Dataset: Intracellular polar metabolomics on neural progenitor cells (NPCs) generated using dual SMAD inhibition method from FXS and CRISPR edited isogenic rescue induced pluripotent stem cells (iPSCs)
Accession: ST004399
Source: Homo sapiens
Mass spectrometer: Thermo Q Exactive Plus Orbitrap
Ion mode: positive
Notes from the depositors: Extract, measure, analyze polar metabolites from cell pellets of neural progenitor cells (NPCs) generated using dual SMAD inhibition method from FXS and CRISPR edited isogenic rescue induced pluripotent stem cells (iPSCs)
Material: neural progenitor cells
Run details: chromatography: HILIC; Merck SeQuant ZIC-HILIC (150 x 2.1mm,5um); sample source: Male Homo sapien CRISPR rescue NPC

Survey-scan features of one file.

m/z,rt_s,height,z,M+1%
94.045,450,7.0e4,-,-
128.126,450,4.8e4,-,-
154.980,451,8.7e4,-,-
148.116,451,4.4e4,-,-
183.086,453,3.5e5,-,-
165.076,453,2.4e5,-,-
83.050,453,1.4e5,-,-
192.086,453,9.0e4,-,-
213.159,453,5.5e4,-,-
350.101,453,5.0e4,-,-
322.106,454,2.9e5,-,-
129.055,454,2.6e5,-,-
147.065,454,1.9e5,-,-
196.007,454,1.1e5,-,-
188.092,454,1.0e5,-,-
99.044,454,8.0e4,-,-
160.076,454,7.9e4,-,-
658.065,454,6.8e4,-,-
91.095,454,5.2e4,-,-
232.082,454,5.0e4,-,-
195.076,454,4.4e4,-,-
499.056,456,7.9e5,-,-
715.063,456,7.9e5,1,10
497.059,456,5.8e5,-,-
177.043,456,5.2e5,-,-
179.040,456,5.0e5,-,-
285.046,456,4.4e5,-,-
709.072,456,4.2e5,-,-
342.044,456,3.5e5,-,-
391.053,456,3.2e5,-,-
283.049,456,3.1e5,-,-
395.047,456,1.8e5,-,-
707.074,456,1.3e5,-,-
505.047,456,1.0e5,-,-
660.062,456,9.5e4,-,-
344.041,456,8.7e4,-,-
554.056,456,8.2e4,-,-
85.029,456,7.4e4,-,-
232.043,456,7.1e4,-,-
309.094,456,5.6e4,-,-
174.040,456,5.2e4,-,-
603.065,456,4.9e4,-,-
446.053,457,8.1e5,-,-
340.047,457,7.7e5,-,-
444.056,457,6.9e5,-,-
223.074,457,6.6e5,-,-
336.053,457,5.7e5,-,-
501.053,457,5.6e5,-,-
448.050,457,5.3e5,-,-
393.050,457,3.1e5,-,-
442.059,457,3.0e5,-,-
503.050,457,2.7e5,-,-
287.044,457,2.6e5,-,-
450.047,457,2.2e5,-,-
719.057,457,2.2e5,-,-
495.062,457,2.0e5,-,-
389.056,457,1.7e5,-,-
181.037,457,1.6e5,-,-
607.059,457,1.1e5,-,-
194.010,457,1.1e5,-,-
152.983,457,1.1e5,-,-
605.062,457,1.0e5,-,-
552.059,457,9.8e4,-,-
231.097,457,9.1e4,-,-
721.054,457,7.6e4,-,-
81.034,457,7.4e4,-,-
339.047,457,5.7e4,-,-
662.060,457,4.8e4,-,-
274.092,459,7.1e5,-,-
132.066,459,5.0e5,-,-
142.050,459,3.1e5,-,-
160.060,459,3.1e5,-,-
97.029,459,1.3e5,-,-
124.039,459,1.2e5,-,-
183.076,459,1.0e5,-,-
289.041,459,7.6e4,-,-
225.071,459,5.7e4,-,-
113.035,459,4.7e4,-,-
114.055,460,6.4e5,-,-
180.087,460,1.5e5,-,-
346.124,460,1.3e5,-,-
148.060,460,1.2e5,-,-
156.984,461,6.0e5,-,-
247.166,461,5.9e5,-,-
195.123,461,5.8e5,-,-
186.124,461,5.7e5,-,-
166.086,461,5.5e5,-,-
112.051,461,5.3e5,-,-
101.108,461,5.2e5,-,-
202.180,461,5.1e5,-,-
91.055,461,5.1e5,-,-
170.081,461,4.9e5,-,-
223.154,461,4.6e5,-,-
120.081,461,4.4e5,-,-
198.010,461,4.2e5,-,-
85.076,461,4.0e5,-,-
143.118,461,4.0e5,-,-
136.076,461,3.9e5,-,-
98.072,461,3.8e5,-,-
152.057,461,3.7e5,-,-
202.107,461,3.5e5,-,-
127.050,461,3.5e5,-,-
120.102,461,3.2e5,-,-
190.107,461,3.0e5,-,-
73.077,461,3.0e5,-,-
360.362,461,3.0e5,-,-
241.154,461,2.5e5,-,-
279.093,461,2.4e5,-,-
180.138,461,2.4e5,-,-
213.094,461,2.3e5,-,-
119.049,461,2.3e5,-,-
101.071,461,2.3e5,-,-
283.175,461,2.2e5,-,-
193.134,461,2.1e5,-,-
141.066,461,2.0e5,-,-
161.165,461,2.0e5,-,-
237.196,461,2.0e5,-,-
161.128,461,2.0e5,-,-
151.096,461,1.9e5,-,-
230.140,461,1.9e5,-,-
126.074,461,1.8e5,-,-
114.128,461,1.7e5,-,-
200.007,461,1.7e5,-,-
185.128,461,1.6e5,-,-
313.175,461,1.6e5,-,-
158.981,461,1.6e5,-,-
169.133,461,1.6e5,-,-
228.232,461,1.6e5,-,-
383.217,461,1.6e5,-,-
160.097,461,1.5e5,-,-
215.102,461,1.4e5,-,-
153.066,461,1.4e5,-,-
150.112,461,1.4e5,-,-
154.050,461,1.3e5,-,-
134.118,461,1.2e5,-,-
222.116,461,1.2e5,-,-
159.076,461,1.2e5,-,-
161.096,461,1.2e5,-,-
168.149,461,1.2e5,-,-
365.206,461,1.1e5,-,-
150.055,461,1.1e5,-,-
191.103,463,2.8e5,-,-
201.160,463,2.5e5,-,-
292.102,463,2.4e5,-,-
182.033,463,2.3e5,-,-
174.087,463,2.2e5,-,-
156.113,463,1.6e5,-,-
173.128,463,1.2e5,-,-
352.117,463,1.2e5,-,-
127.039,463,1.1e5,-,-
186.160,463,9.1e4,-,-
174.076,463,8.1e4,-,-
137.065,464,5.8e5,-,-
349.117,464,5.4e5,-,-
310.113,464,4.2e5,-,-
316.190,464,1.9e5,-,-
332.095,464,1.6e5,-,-
328.114,464,1.2e5,-,-
380.112,464,1.2e5,-,-
268.092,464,9.5e4,-,-
348.070,464,9.1e4,-,-
260.171,466,7.8e5,1,13
263.073,466,4.5e5,-,-
141.006,466,2.0e5,-,-
252.048,466,1.0e5,-,-
268.119,466,1.0e5,-,-
299.174,466,9.2e4,-,-
233.035,466,8.6e4,-,-
228.134,466,7.3e4,-,-
162.076,467,7.6e5,-,-
154.134,467,5.1e5,-,-
217.061,467,4.7e5,-,-
150.077,467,1.8e5,-,-
246.181,467,9.3e4,-,-
206.081,467,5.5e4,-,-
251.123,469,6.2e5,-,-
183.113,469,2.8e5,-,-
214.067,469,2.2e5,-,-
142.097,469,2.1e5,-,-
164.029,469,1.8e5,-,-
219.134,469,1.8e5,-,-
401.214,469,1.6e5,-,-
118.082,469,1.4e5,-,-
175.086,469,1.2e5,-,-
235.080,469,1.0e5,-,-
158.030,469,1.0e5,-,-
203.223,469,9.4e4,-,-
248.113,469,7.6e4,-,-
221.092,469,6.1e4,-,-
212.139,470,7.2e5,-,-
213.123,470,5.9e5,-,-
194.129,470,5.6e5,-,-
178.058,470,5.4e5,-,-
230.150,470,5.1e5,-,-
112.087,470,4.9e5,-,-
184.097,470,3.7e5,-,-
176.118,470,3.3e5,-,-
231.134,470,3.1e5,-,-
201.123,470,3.1e5,-,-
192.113,470,2.3e5,-,-
